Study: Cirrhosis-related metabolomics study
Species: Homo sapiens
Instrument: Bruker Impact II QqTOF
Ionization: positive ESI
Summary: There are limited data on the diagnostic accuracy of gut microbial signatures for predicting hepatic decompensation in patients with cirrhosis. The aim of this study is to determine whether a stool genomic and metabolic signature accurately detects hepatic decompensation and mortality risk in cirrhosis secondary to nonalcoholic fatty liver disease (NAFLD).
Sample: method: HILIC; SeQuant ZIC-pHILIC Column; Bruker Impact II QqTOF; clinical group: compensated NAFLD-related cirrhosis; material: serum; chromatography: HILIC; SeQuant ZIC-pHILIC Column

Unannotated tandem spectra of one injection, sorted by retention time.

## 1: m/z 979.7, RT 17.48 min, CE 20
515.0, 100;
433.0, 41;
597.0, 34;
679.0, 33;
269.0, 27;
761.0, 22;
843.0, 18;
925.0, 16

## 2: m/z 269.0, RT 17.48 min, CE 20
105.0, 100;
187.0, 17;
106.0, 4

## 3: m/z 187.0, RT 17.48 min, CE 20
105.0, 100;
106.0, 3

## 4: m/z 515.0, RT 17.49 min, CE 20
269.0, 100;
187.0, 78;
105.0, 48;
433.0, 39;
351.0, 10;
515.0, 9;
270.0, 7;
434.0, 4;
188.0, 3;
352.0, 1;
271.0, 1;
435.0, 1

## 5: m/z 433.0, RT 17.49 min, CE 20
105.0, 100;
187.0, 61;
269.0, 59;
270.0, 4;
188.0, 3;
106.0, 2;
433.0, 2;
351.0, 1

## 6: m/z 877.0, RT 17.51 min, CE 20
515.0, 100;
433.0, 67;
269.0, 51;
597.0, 41;
679.0, 31;
501.0, 23;
761.0, 20;
843.0, 18;
829.0, 18;
747.0, 18;
516.0, 16;
351.0, 14;
419.0, 14;
665.0, 13;
583.0, 11

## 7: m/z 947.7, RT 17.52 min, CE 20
515.0, 100;
433.0, 52;
269.0, 36;
679.0, 33;
761.0, 31;
597.0, 26;
843.0, 24;
516.0, 18;
925.0, 17;
501.0, 15

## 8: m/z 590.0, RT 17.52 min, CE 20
269.0, 100;
433.0, 36;
187.0, 31;
515.0, 29;
105.0, 21;
501.0, 19;
255.0, 14;
419.0, 11;
351.0, 11;
270.0, 6;
583.0, 5;
434.0, 5;
516.0, 4;
337.0, 3;
420.0, 3;
188.0, 2;
345.0, 2;
173.0, 2

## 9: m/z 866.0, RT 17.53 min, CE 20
515.0, 100;
269.0, 73;
433.0, 71;
597.0, 42;
679.0, 33;
761.0, 28;
501.0, 26;
843.0, 18;
351.0, 16;
665.0, 13;
105.0, 11

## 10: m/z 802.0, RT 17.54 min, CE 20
515.0, 100;
433.0, 53;
269.0, 41;
597.0, 38;
679.0, 31;
761.0, 22;
516.0, 12;
351.0, 8;
598.0, 7;
434.0, 7;
187.0, 6;
680.0, 6;
762.0, 5;
105.0, 4;
270.0, 3;
517.0, 3;
435.0, 2;
599.0, 2;
681.0, 2;
763.0, 2

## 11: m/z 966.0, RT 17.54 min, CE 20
515.0, 100;
433.0, 56;
679.0, 53;
597.0, 48;
843.0, 36;
761.0, 32;
269.0, 25;
925.0, 23;
516.0, 13;
762.0, 10;
844.0, 10;
680.0, 10;
351.0, 9;
966.0, 9;
926.0, 8;
598.0, 8;
434.0, 8;
845.0, 6

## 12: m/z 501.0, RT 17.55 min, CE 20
269.0, 100;
187.0, 72;
105.0, 64;
255.0, 33;
419.0, 26;
433.0, 15;
173.0, 10;
351.0, 9;
337.0, 7;
270.0, 6;
501.0, 6;
420.0, 4;
256.0, 3;
188.0, 3;
91.0, 3;
434.0, 2

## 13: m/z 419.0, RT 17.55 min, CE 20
105.0, 100;
187.0, 53;
269.0, 44;
255.0, 31;
173.0, 10;
91.0, 10;
188.0, 3;
270.0, 3;
256.0, 2;
106.0, 1

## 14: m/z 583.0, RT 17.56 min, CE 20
269.0, 100;
255.0, 37;
187.0, 32;
433.0, 29;
419.0, 28;
501.0, 26;
105.0, 19;
515.0, 12;
270.0, 6;
420.0, 5;
351.0, 4;
173.0, 4;
502.0, 4;
583.0, 4;
434.0, 4;
337.0, 3;
256.0, 2;
188.0, 2

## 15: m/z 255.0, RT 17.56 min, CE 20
105.0, 100;
91.0, 25;
187.0, 4;
173.0, 3;
106.0, 3

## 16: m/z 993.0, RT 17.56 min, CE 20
515.0, 100;
993.0, 91;
665.0, 60;
829.0, 57;
679.0, 44;
433.0, 40;
597.0, 38;
501.0, 38;
747.0, 30;
583.0, 29;
761.0, 24;
843.0, 20;
269.0, 19

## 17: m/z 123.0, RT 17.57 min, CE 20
81.0, 100

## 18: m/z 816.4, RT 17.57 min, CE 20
515.0, 100;
433.0, 69;
269.0, 66;
597.0, 28;
679.0, 22;
351.0, 21;
761.0, 18;
516.0, 15;
187.0, 14;
501.0, 11

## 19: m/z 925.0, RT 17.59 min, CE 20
515.0, 100;
597.0, 53;
433.0, 50;
925.0, 41;
761.0, 38;
679.0, 37;
843.0, 27;
269.0, 18;
516.0, 14;
598.0, 11;
680.0, 7;
762.0, 7;
844.0, 6;
434.0, 6;
351.0, 5;
517.0, 3;
681.0, 2;
435.0, 2;
599.0, 2

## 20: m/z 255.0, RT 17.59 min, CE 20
105.0, 100;
91.0, 21;
187.0, 5;
173.0, 3;
106.0, 2

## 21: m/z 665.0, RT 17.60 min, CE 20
269.0, 100;
501.0, 55;
433.0, 42;
515.0, 42;
255.0, 24;
419.0, 22;
351.0, 17;
665.0, 16;
187.0, 12;
583.0, 9;
502.0, 8;
105.0, 6;
516.0, 6;
337.0, 6;
270.0, 5;
434.0, 5

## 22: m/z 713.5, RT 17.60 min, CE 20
269.0, 100;
433.0, 87;
515.0, 73;
501.0, 25;
419.0, 20;
351.0, 19;
597.0, 16;
187.0, 16;
105.0, 13;
679.0, 12;
255.0, 11;
583.0, 11;
434.0, 10;
516.0, 8;
665.0, 8;
270.0, 7;
435.0, 4;
598.0, 4

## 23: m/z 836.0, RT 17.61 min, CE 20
515.0, 100;
433.0, 77;
269.0, 61;
597.0, 30;
501.0, 29;
679.0, 26;
761.0, 19;
516.0, 19;
351.0, 16;
665.0, 16;
829.0, 14;
419.0, 14;
583.0, 11;
434.0, 10;
187.0, 9;
255.0, 8;
747.0, 8;
598.0, 7;
666.0, 7;
105.0, 6;
680.0, 6;
517.0, 5

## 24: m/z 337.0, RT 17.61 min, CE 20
105.0, 100;
187.0, 32;
91.0, 15;
269.0, 14;
255.0, 14;
173.0, 10;
106.0, 3;
188.0, 2;
256.0, 2

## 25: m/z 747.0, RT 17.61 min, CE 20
269.0, 100;
433.0, 88;
515.0, 61;
583.0, 58;
501.0, 45;
419.0, 43;
747.0, 34;
597.0, 24;
255.0, 21;
351.0, 19;
665.0, 19;
187.0, 18;
434.0, 11;
516.0, 9;
584.0, 8;
420.0, 8;
337.0, 8;
270.0, 8;
502.0, 7;
679.0, 7;
598.0, 6;
105.0, 6

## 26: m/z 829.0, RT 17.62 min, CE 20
515.0, 100;
433.0, 82;
501.0, 71;
829.0, 61;
665.0, 51;
269.0, 41;
419.0, 40;
679.0, 23;
351.0, 19;
516.0, 18;
597.0, 17;
747.0, 16;
583.0, 16;
502.0, 11;
187.0, 9;
255.0, 8

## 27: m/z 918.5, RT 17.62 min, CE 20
515.0, 100;
433.0, 63;
679.0, 41;
597.0, 40;
269.0, 38;
843.0, 25;
501.0, 20;
761.0, 18;
829.0, 16;
665.0, 16;
516.0, 13;
747.0, 12;
351.0, 10;
911.0, 9;
419.0, 9;
434.0, 9;
583.0, 7;
187.0, 7

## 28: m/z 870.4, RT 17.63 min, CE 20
515.0, 100;
269.0, 63;
433.0, 59;
597.0, 37;
679.0, 35;
501.0, 19;
843.0, 18;
761.0, 17;
187.0, 12;
351.0, 12;
829.0, 11

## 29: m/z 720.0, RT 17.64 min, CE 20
269.0, 100;
515.0, 99;
433.0, 94;
597.0, 30;
187.0, 20;
679.0, 17;
351.0, 17;
516.0, 14;
434.0, 11;
105.0, 10;
270.0, 7;
517.0, 5;
598.0, 5;
680.0, 3;
435.0, 3;
352.0, 2;
599.0, 2

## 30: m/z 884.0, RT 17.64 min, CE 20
515.0, 100;
433.0, 63;
597.0, 42;
679.0, 39;
269.0, 33;
761.0, 31;
843.0, 31;
516.0, 13;
680.0, 9;
351.0, 9;
598.0, 9;
844.0, 7;
434.0, 7;
762.0, 7;
517.0, 6;
187.0, 4;
270.0, 4

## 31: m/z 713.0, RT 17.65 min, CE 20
269.0, 100;
433.0, 74;
515.0, 69;
501.0, 25;
187.0, 21;
419.0, 17;
597.0, 16;
351.0, 16;
255.0, 12;
105.0, 11;
434.0, 9;
679.0, 9;
516.0, 9;
665.0, 9;
583.0, 7;
270.0, 6;
502.0, 4;
598.0, 4

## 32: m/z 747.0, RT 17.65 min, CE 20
269.0, 100;
433.0, 96;
501.0, 51;
515.0, 50;
583.0, 49;
419.0, 46;
747.0, 37;
597.0, 32;
351.0, 21;
255.0, 21;
665.0, 18;
434.0, 11;
584.0, 10;
516.0, 10;
187.0, 10;
270.0, 8;
502.0, 8;
679.0, 7;
598.0, 7

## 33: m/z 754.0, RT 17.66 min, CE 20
269.0, 100;
515.0, 96;
433.0, 76;
501.0, 36;
597.0, 27;
351.0, 21;
419.0, 18;
516.0, 18;
679.0, 17;
187.0, 16;
434.0, 12;
665.0, 12;
105.0, 12;
583.0, 10;
270.0, 7;
747.0, 7;
255.0, 6

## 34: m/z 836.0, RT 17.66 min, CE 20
515.0, 100;
433.0, 72;
269.0, 53;
679.0, 37;
597.0, 28;
501.0, 22;
665.0, 15;
419.0, 15;
516.0, 14;
351.0, 13;
761.0, 13;
583.0, 12;
747.0, 10;
829.0, 10;
187.0, 10;
434.0, 8;
255.0, 7;
598.0, 7;
680.0, 7;
502.0, 6;
517.0, 5

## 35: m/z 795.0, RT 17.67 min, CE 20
515.0, 100;
269.0, 69;
433.0, 64;
597.0, 28;
501.0, 24;
679.0, 22;
351.0, 18;
516.0, 16;
761.0, 14;
419.0, 12;
583.0, 10;
665.0, 10;
747.0, 9;
434.0, 8;
255.0, 7;
187.0, 6

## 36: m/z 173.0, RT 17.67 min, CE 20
105.0, 100;
91.0, 97;
70.1, 49

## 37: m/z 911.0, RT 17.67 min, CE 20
515.0, 100;
911.0, 69;
433.0, 65;
501.0, 43;
583.0, 43;
597.0, 42;
679.0, 34;
747.0, 26;
269.0, 25;
665.0, 22;
419.0, 17;
761.0, 17;
829.0, 16

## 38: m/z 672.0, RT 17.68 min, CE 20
269.0, 100;
433.0, 62;
515.0, 52;
501.0, 24;
187.0, 20;
419.0, 19;
351.0, 17;
105.0, 13;
665.0, 10;
255.0, 8;
270.0, 8;
597.0, 8;
583.0, 8;
516.0, 7;
434.0, 6;
517.0, 4;
502.0, 3;
337.0, 3

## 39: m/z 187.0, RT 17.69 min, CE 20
105.0, 100;
106.0, 2

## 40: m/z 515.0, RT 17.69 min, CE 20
269.0, 100;
187.0, 77;
105.0, 50;
433.0, 34;
351.0, 10;
515.0, 8;
270.0, 6;
434.0, 4;
188.0, 3;
271.0, 1;
106.0, 1;
352.0, 1

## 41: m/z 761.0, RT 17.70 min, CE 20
433.0, 100;
515.0, 88;
269.0, 77;
597.0, 62;
761.0, 30;
679.0, 25;
351.0, 15;
516.0, 12;
434.0, 11;
187.0, 9;
598.0, 9;
270.0, 5;
680.0, 4;
105.0, 4;
517.0, 3;
435.0, 2;
599.0, 2;
352.0, 2;
271.0, 1

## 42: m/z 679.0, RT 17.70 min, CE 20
269.0, 100;
515.0, 81;
433.0, 62;
679.0, 23;
351.0, 16;
187.0, 14;
516.0, 12;
597.0, 11;
105.0, 8;
434.0, 7;
270.0, 7;
517.0, 2;
435.0, 2;
598.0, 2;
271.0, 2;
352.0, 1

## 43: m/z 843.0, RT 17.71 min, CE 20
515.0, 100;
433.0, 53;
843.0, 40;
679.0, 35;
269.0, 23;
597.0, 20;
516.0, 14;
761.0, 10;
351.0, 9;
680.0, 7;
434.0, 5;
517.0, 4;
598.0, 2;
762.0, 2;
187.0, 2;
681.0, 2;
105.0, 2;
270.0, 1;
435.0, 1;
599.0, 1

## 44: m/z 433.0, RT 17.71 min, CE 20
105.0, 100;
269.0, 62;
187.0, 58;
270.0, 3;
188.0, 3;
106.0, 2;
433.0, 1;
351.0, 1

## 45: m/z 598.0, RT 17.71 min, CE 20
269.0, 100;
433.0, 39;
187.0, 35;
515.0, 28;
105.0, 19;
270.0, 7;
351.0, 6;
434.0, 5;
516.0, 4;
188.0, 2;
271.0, 1;
517.0, 1;
435.0, 1;
598.0, 1

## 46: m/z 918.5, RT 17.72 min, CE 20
515.0, 100;
433.0, 69;
679.0, 41;
269.0, 39;
597.0, 34;
761.0, 32;
843.0, 22;
829.0, 18;
501.0, 17;
747.0, 17;
516.0, 16;
665.0, 14;
598.0, 14;
583.0, 13;
351.0, 13;
911.0, 10;
434.0, 9;
419.0, 8

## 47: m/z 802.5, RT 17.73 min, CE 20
515.0, 100;
433.0, 68;
269.0, 54;
597.0, 38;
679.0, 26;
761.0, 18;
516.0, 14;
351.0, 13;
434.0, 8;
187.0, 7;
598.0, 6;
680.0, 5;
270.0, 5;
105.0, 4;
762.0, 4;
517.0, 3

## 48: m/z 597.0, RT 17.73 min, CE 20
269.0, 100;
433.0, 42;
187.0, 33;
515.0, 31;
105.0, 17;
597.0, 7;
270.0, 6;
351.0, 6;
434.0, 5;
516.0, 4;
188.0, 2;
271.0, 1

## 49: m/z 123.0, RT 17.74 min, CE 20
81.0, 100

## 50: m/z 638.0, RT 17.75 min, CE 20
269.0, 100;
433.0, 59;
515.0, 53;
187.0, 27;
597.0, 18;
105.0, 16;
351.0, 11;
270.0, 9;
516.0, 8;
434.0, 7;
598.0, 3;
517.0, 2;
435.0, 2;
271.0, 2;
352.0, 2;
188.0, 1

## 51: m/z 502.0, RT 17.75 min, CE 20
269.0, 100;
187.0, 75;
105.0, 61;
255.0, 43;
419.0, 34;
433.0, 21;
173.0, 15;
351.0, 11;
270.0, 9;
337.0, 7;
91.0, 5;
420.0, 5;
188.0, 4;
434.0, 3;
256.0, 3
